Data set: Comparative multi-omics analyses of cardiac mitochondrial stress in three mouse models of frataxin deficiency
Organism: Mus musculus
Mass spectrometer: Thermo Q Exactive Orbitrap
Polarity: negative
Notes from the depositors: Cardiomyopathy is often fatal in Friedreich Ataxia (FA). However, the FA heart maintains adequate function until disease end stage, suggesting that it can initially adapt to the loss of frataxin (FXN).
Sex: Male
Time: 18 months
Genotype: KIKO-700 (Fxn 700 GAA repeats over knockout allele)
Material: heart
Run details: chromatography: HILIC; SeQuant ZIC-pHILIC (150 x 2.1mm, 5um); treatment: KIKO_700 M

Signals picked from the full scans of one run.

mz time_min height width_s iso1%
302.052 5.31 6.5e4 22 -
370.075 5.31 4.8e4 20 -
326.073 5.31 3.9e4 13 -
134.063 5.31 1.9e4 18 -
78.438 5.31 1.3e4 14 -
124.007 5.33 1.3e5 5 -
331.089 5.33 9.0e4 20 -
288.072 5.33 8.4e4 13 -
137.987 5.33 6.7e4 25 -
302.089 5.33 4.4e4 6 -
366.014 5.33 3.9e4 24 -
154.026 5.33 3.9e4 8 -
348.071 5.33 3.2e4 14 -
457.151 5.33 3.2e4 7 -
350.071 5.33 2.9e4 13 -
152.986 5.33 2.7e4 11 -
326.178 5.33 2.7e4 6 -
169.025 5.33 2.6e4 14 -
134.058 5.33 2.5e4 7 -
140.072 5.33 2.4e4 8 -
309.096 5.35 1.3e5 17 -
349.096 5.35 4.7e4 18 -
555.168 5.35 4.1e4 12 -
364.067 5.35 3.7e4 17 -
134.056 5.35 3.5e4 20 -
355.100 5.35 3.1e4 10 -
266.203 5.35 2.8e4 11 -
273.091 5.35 2.7e4 8 -
213.015 5.35 2.5e4 13 -
163.061 5.35 1.3e4 14 -
504.221 5.35 1.3e4 14 -
569.163 5.35 1.2e4 7 -
392.088 5.37 1.1e5 14 -
541.172 5.37 6.2e4 17 -
380.083 5.37 5.3e4 14 -
356.122 5.37 3.7e4 17 -
304.045 5.37 2.9e4 22 -
313.091 5.37 2.7e4 16 -
124.015 5.37 2.3e4 12 -
354.105 5.37 1.4e4 7 -
199.134 5.37 1.2e4 8 -
107.036 5.39 1.3e5 18 -
267.108 5.39 5.0e4 14 -
445.147 5.39 3.9e4 10 -
75.518 5.39 3.7e4 20 -
126.987 5.39 3.2e4 8 -
332.061 5.39 2.9e4 8 -
409.117 5.39 2.8e4 11 -
216.051 5.39 1.9e4 19 -
241.035 5.39 1.5e4 68 -
117.997 5.39 1.2e4 11 -
326.084 5.41 1.3e5 17 -
326.142 5.41 6.5e4 18 -
239.140 5.41 3.5e4 20 -
302.043 5.41 3.3e4 8 -
328.063 5.41 2.9e4 17 -
328.187 5.41 2.5e4 16 -
191.046 5.41 2.5e4 75 -
134.052 5.43 1.4e5 20 -
156.991 5.43 1.1e5 72 -
430.095 5.43 7.6e4 23 -
324.048 5.43 6.7e4 22 -
134.006 5.43 6.4e4 18 -
424.077 5.43 5.1e4 18 -
191.020 5.43 4.7e4 17 -
329.064 5.43 3.2e4 24 -
490.118 5.43 2.7e4 23 -
301.926 5.43 2.7e4 11 -
171.041 5.43 2.6e4 12 -
227.140 5.43 1.3e4 19 -
408.101 5.44 1.2e5 24 35
154.026 5.44 4.4e4 74 -
126.056 5.44 3.5e4 76 -
100.040 5.44 3.3e4 29 -
149.988 5.44 3.3e4 8 -
208.061 5.44 1.9e4 44 -
305.060 5.46 4.9e4 7 -
229.038 5.46 4.4e4 7 -
401.144 5.46 3.1e4 12 -
125.900 5.46 2.7e4 11 -
137.967 5.46 2.6e4 39 -
490.103 5.49 4.0e4 13 -
121.041 5.49 3.7e4 43 -
263.012 5.49 2.5e4 30 -
637.170 5.49 1.9e4 14 -
305.023 5.51 4.7e4 42 -
194.013 5.51 3.7e4 13 -
92.928 5.51 3.2e4 33 -
506.081 5.51 2.3e4 6 -
152.071 5.51 1.7e4 24 -
280.978 5.51 1.6e4 24 -
144.981 5.51 1.6e4 59 -
205.025 5.51 1.4e4 37 -
168.989 5.51 1.4e4 11 -
150.000 5.53 6.2e4 17 -
121.944 5.53 4.6e4 32 -
218.049 5.53 4.6e4 12 -
133.992 5.53 3.5e4 12 -
246.981 5.53 3.4e4 34 -
204.970 5.53 2.7e4 32 -
145.087 5.53 1.9e4 68 -
140.072 5.53 1.8e4 75 -
197.057 5.53 1.7e4 58 -
246.057 5.53 1.7e4 11 -
199.097 5.53 1.4e4 10 -
192.958 5.55 8.7e4 55 -
118.969 5.55 7.9e4 47 -
149.988 5.55 5.1e4 6 -
172.021 5.55 4.7e4 17 -
210.044 5.55 2.8e4 11 -
198.975 5.55 2.6e4 22 -
128.039 5.55 2.0e4 149 -
352.104 5.55 1.6e4 20 -
185.057 5.55 1.6e4 57 -
269.212 5.55 1.3e4 17 -
170.024 5.57 1.3e5 16 -
223.020 5.57 1.2e5 46 -
143.991 5.57 1.0e5 54 -
146.046 5.57 8.2e4 24 -
219.977 5.57 4.6e4 51 -
93.009 5.57 2.4e4 68 -
182.023 5.57 2.1e4 11 -
153.056 5.57 1.6e4 30 -
181.051 5.57 1.5e4 52 -
198.041 5.57 1.4e4 30 -
135.056 5.57 1.4e4 28 -
107.956 5.57 1.4e4 13 -
138.039 5.57 1.3e4 13 -
193.050 5.57 1.3e4 19 -
197.043 5.59 1.4e5 17 -
125.900 5.59 2.5e4 28 -
163.051 5.59 2.1e4 145 -
232.046 5.59 1.8e4 46 -
119.039 5.59 1.7e4 35 -
119.976 5.59 1.7e4 21 -
195.933 5.59 1.6e4 22 -
427.053 5.59 1.4e4 20 -
141.067 5.59 1.3e4 28 -
168.041 5.61 2.3e4 154 -
334.187 5.61 1.7e4 11 -
219.007 5.61 1.5e4 34 -
109.034 5.61 1.5e4 45 -
103.004 5.61 1.4e4 44 -
165.055 5.61 1.4e4 33 -
206.046 5.61 1.3e4 21 -
186.041 5.61 1.2e4 31 -
149.988 5.63 6.2e4 14 -
176.981 5.63 4.0e4 88 -
109.000 5.63 3.3e4 8 -
188.072 5.63 2.3e4 14 -
150.002 5.63 1.8e4 31 -
463.012 5.63 1.8e4 26 -
210.008 5.63 1.7e4 14 -
115.023 5.63 1.5e4 71 -
277.144 5.63 1.4e4 21 -
193.062 5.63 1.2e4 29 -
151.008 5.63 1.2e4 9 -
208.054 5.63 1.2e4 18 -
185.155 5.63 1.2e4 22 -
194.956 5.65 3.2e4 42 -
149.947 5.65 2.1e4 14 -
286.003 5.65 1.5e4 28 -
281.249 5.65 1.3e4 41 -
285.026 5.65 1.2e4 26 -
274.962 5.67 4.2e4 29 -
258.984 5.67 2.6e4 27 -
222.937 5.67 1.9e4 26 -
284.030 5.67 1.4e4 30 -
340.987 5.69 1.6e4 21 -
143.054 5.69 1.6e4 46 -
108.020 5.69 1.5e4 31 -
276.959 5.69 1.4e4 19 -
167.021 5.72 7.0e4 7 -
168.989 5.72 3.1e4 4 -
301.981 5.72 2.1e4 33 -
178.978 5.72 2.0e4 46 -
149.977 5.72 1.2e4 25 -
132.057 5.72 1.2e4 12 -
260.981 5.72 1.2e4 10 -
150.042 5.74 3.1e4 50 -
204.000 5.74 2.1e4 44 -
162.056 5.74 1.8e4 110 -
332.073 5.74 1.6e4 16 -
244.985 5.74 1.3e4 13 -
112.047 5.76 2.6e4 15 -
112.056 5.76 2.4e4 32 -
177.048 5.76 1.5e4 8 -
202.014 5.76 1.2e4 10 -
149.988 5.78 6.1e4 45 -
109.001 5.78 3.3e4 13 -
177.032 5.78 2.1e4 31 -
146.028 5.78 1.8e4 13 -
101.981 5.78 1.7e4 18 -
150.948 5.78 1.6e4 25 -
447.035 5.78 1.6e4 22 -
141.012 5.78 1.6e4 9 -
145.062 5.78 1.5e4 45 -
191.010 5.78 1.3e4 9 -
135.056 5.78 1.3e4 12 -
151.008 5.78 1.2e4 16 -
